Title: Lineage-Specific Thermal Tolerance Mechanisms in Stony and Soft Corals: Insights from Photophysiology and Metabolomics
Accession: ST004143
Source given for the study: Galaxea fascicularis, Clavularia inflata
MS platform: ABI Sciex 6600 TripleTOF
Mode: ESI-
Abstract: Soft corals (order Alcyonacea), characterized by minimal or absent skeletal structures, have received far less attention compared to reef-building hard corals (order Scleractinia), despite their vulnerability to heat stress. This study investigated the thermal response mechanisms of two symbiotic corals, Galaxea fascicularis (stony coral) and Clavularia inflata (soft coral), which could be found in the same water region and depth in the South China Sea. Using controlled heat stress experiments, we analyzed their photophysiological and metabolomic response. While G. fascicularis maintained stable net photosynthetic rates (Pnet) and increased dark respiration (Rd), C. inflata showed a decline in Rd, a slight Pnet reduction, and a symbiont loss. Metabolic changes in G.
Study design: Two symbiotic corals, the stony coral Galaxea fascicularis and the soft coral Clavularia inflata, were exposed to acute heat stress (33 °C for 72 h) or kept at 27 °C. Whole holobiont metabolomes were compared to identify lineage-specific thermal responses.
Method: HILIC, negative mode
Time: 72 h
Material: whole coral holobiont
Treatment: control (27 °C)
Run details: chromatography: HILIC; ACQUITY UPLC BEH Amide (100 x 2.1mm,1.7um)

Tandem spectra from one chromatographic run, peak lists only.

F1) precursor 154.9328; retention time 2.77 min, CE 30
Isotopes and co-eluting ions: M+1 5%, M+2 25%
| m/z | rel. int. |
|---|---|
| 59.015 | 100 |
| 76.974 | 21 |

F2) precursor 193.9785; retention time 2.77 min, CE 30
| m/z | rel. int. |
|---|---|
| 70.945 | 100 |

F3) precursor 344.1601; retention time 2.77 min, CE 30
| m/z | rel. int. |
|---|---|
| 244.997 | 100 |

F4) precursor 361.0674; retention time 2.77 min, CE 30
| m/z | rel. int. |
|---|---|
| 59.015 | 100 |
| 99.022 | 26 |
| 281.119 | 65 |

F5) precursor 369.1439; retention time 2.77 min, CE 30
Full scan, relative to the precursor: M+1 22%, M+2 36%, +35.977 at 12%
| m/z | rel. int. |
|---|---|
| 41.998 | 18 |
| 112.091 | 13 |
| 140.013 | 6 |
| 155.089 | 5 |
| 208.121 | 100 |

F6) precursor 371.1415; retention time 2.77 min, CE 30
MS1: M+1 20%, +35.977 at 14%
| m/z | rel. int. |
|---|---|
| 42.000 | 19 |
| 98.989 | 39 |
| 129.017 | 56 |
| 208.118 | 100 |
| 275.036 | 66 |

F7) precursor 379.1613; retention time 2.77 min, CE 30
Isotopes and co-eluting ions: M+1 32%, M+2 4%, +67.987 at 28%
| m/z | rel. int. |
|---|---|
| 180.064 | 47 |
| 206.048 | 100 |
| 266.061 | 85 |

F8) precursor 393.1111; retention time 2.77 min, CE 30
| m/z | rel. int. |
|---|---|
| 59.012 | 100 |

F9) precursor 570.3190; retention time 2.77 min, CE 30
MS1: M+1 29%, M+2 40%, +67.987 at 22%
| m/z | rel. int. |
|---|---|
| 140.979 | 7 |
| 142.974 | 13 |
| 301.212 | 14 |
| 301.226 | 43 |
| 520.311 | 38 |
| 520.326 | 50 |
| 520.369 | 100 |
| 534.213 | 25 |

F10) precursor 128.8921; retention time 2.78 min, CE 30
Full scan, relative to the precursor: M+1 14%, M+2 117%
| m/z | rel. int. |
|---|---|
| 128.893 | 100 |

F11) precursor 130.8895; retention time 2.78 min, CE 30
| m/z | rel. int. |
|---|---|
| 130.889 | 100 |

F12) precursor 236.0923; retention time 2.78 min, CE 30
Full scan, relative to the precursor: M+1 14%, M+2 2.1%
| m/z | rel. int. |
|---|---|
| 44.017 | 100 |

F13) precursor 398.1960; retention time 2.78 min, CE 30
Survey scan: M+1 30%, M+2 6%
| m/z | rel. int. |
|---|---|
| 57.032 | 34 |
| 57.042 | 23 |
| 108.048 | 32 |
| 148.086 | 18 |
| 174.089 | 100 |
| 189.142 | 21 |
| 362.207 | 29 |

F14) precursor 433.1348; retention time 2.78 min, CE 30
| m/z | rel. int. |
|---|---|
| 124.038 | 74 |
| 137.063 | 21 |
| 140.977 | 16 |
| 156.067 | 100 |
| 186.034 | 61 |
| 205.066 | 25 |

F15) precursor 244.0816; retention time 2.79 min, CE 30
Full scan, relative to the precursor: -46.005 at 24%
| m/z | rel. int. |
|---|---|
| 43.001 | 14 |
| 94.028 | 100 |

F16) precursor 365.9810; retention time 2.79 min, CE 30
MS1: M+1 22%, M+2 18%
| m/z | rel. int. |
|---|---|
| 112.955 | 54 |
| 117.975 | 69 |
| 159.016 | 56 |
| 218.963 | 38 |
| 245.978 | 100 |

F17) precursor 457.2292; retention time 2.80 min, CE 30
| m/z | rel. int. |
|---|---|
| 59.013 | 51 |
| 88.043 | 21 |
| 127.016 | 49 |
| 130.082 | 100 |

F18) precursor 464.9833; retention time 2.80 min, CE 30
| m/z | rel. int. |
|---|---|
| 78.962 | 6 |
| 125.947 | 8 |
| 127.943 | 8 |
| 140.013 | 39 |
| 195.972 | 10 |
| 196.037 | 100 |
| 197.037 | 75 |
| 197.974 | 27 |
| 267.265 | 32 |
| 268.272 | 56 |
| 404.280 | 29 |
| 422.281 | 5 |

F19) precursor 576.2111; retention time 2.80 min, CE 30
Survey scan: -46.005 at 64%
| m/z | rel. int. |
|---|---|
| 215.934 | 16 |
| 526.286 | 15 |
| 538.238 | 8 |
| 540.229 | 100 |
| 540.277 | 41 |
| 576.209 | 40 |

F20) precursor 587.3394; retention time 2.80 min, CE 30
| m/z | rel. int. |
|---|---|
| 537.357 | 44 |
| 537.379 | 100 |
| 551.263 | 23 |

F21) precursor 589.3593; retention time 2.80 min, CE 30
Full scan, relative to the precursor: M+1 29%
| m/z | rel. int. |
|---|---|
| 196.043 | 7 |
| 464.309 | 100 |
| 519.234 | 15 |
| 543.296 | 11 |
| 543.336 | 19 |

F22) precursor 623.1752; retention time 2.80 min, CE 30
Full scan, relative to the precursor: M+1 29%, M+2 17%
| m/z | rel. int. |
|---|---|
| 70.947 | 15 |
| 142.973 | 14 |
| 356.988 | 56 |
| 409.983 | 36 |
| 435.480 | 37 |
| 585.198 | 100 |
| 587.183 | 43 |
| 587.206 | 86 |
| 623.182 | 15 |

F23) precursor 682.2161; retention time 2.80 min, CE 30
| m/z | rel. int. |
|---|---|
| 367.329 | 13 |
| 409.300 | 9 |
| 411.310 | 9 |
| 518.187 | 16 |
| 546.168 | 5 |
| 546.196 | 11 |
| 547.185 | 16 |
| 562.181 | 22 |
| 578.171 | 11 |
| 578.215 | 19 |
| 585.362 | 17 |
| 590.142 | 17 |
| 590.180 | 75 |
| 630.389 | 11 |
| 630.425 | 100 |
| 630.443 | 40 |
| 632.219 | 11 |
| 646.205 | 12 |

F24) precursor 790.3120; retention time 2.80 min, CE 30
| m/z | rel. int. |
|---|---|
| 146.863 | 7 |
| 146.872 | 11 |
| 678.140 | 72 |
| 678.170 | 23 |
| 702.341 | 100 |
| 738.290 | 8 |
| 738.331 | 55 |
| 740.285 | 8 |
| 740.318 | 47 |
| 740.362 | 8 |
| 752.190 | 32 |
| 752.213 | 96 |
| 754.231 | 40 |

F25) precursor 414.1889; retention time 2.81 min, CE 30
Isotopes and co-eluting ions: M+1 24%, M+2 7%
| m/z | rel. int. |
|---|---|
| 41.998 | 68 |
| 162.053 | 100 |
| 198.086 | 37 |

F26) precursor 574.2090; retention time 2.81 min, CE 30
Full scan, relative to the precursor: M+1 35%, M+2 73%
| m/z | rel. int. |
|---|---|
| 213.932 | 13 |
| 536.223 | 80 |
| 538.252 | 100 |

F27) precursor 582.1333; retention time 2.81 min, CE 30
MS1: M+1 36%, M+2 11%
| m/z | rel. int. |
|---|---|
| 124.043 | 15 |
| 129.016 | 96 |
| 132.885 | 10 |
| 158.027 | 11 |
| 173.003 | 99 |
| 508.343 | 100 |
| 538.242 | 82 |

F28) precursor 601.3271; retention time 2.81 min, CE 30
| m/z | rel. int. |
|---|---|
| 497.283 | 94 |
| 551.397 | 50 |
| 557.294 | 100 |
| 563.298 | 25 |
| 565.307 | 50 |

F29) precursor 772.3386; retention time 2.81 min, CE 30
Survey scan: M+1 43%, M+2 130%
| m/z | rel. int. |
|---|---|
| 128.894 | 14 |
| 650.373 | 12 |
| 660.190 | 37 |
| 686.355 | 38 |
| 686.382 | 100 |
| 686.432 | 12 |
| 692.451 | 25 |
| 722.355 | 19 |
| 736.199 | 58 |

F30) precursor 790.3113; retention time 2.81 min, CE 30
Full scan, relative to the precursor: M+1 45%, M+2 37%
| m/z | rel. int. |
|---|---|
| 144.866 | 10 |
| 146.868 | 34 |
| 312.041 | 6 |
| 678.154 | 43 |
| 738.290 | 25 |
| 738.332 | 5 |
| 740.266 | 15 |
| 740.311 | 40 |
| 752.205 | 100 |
| 752.240 | 5 |
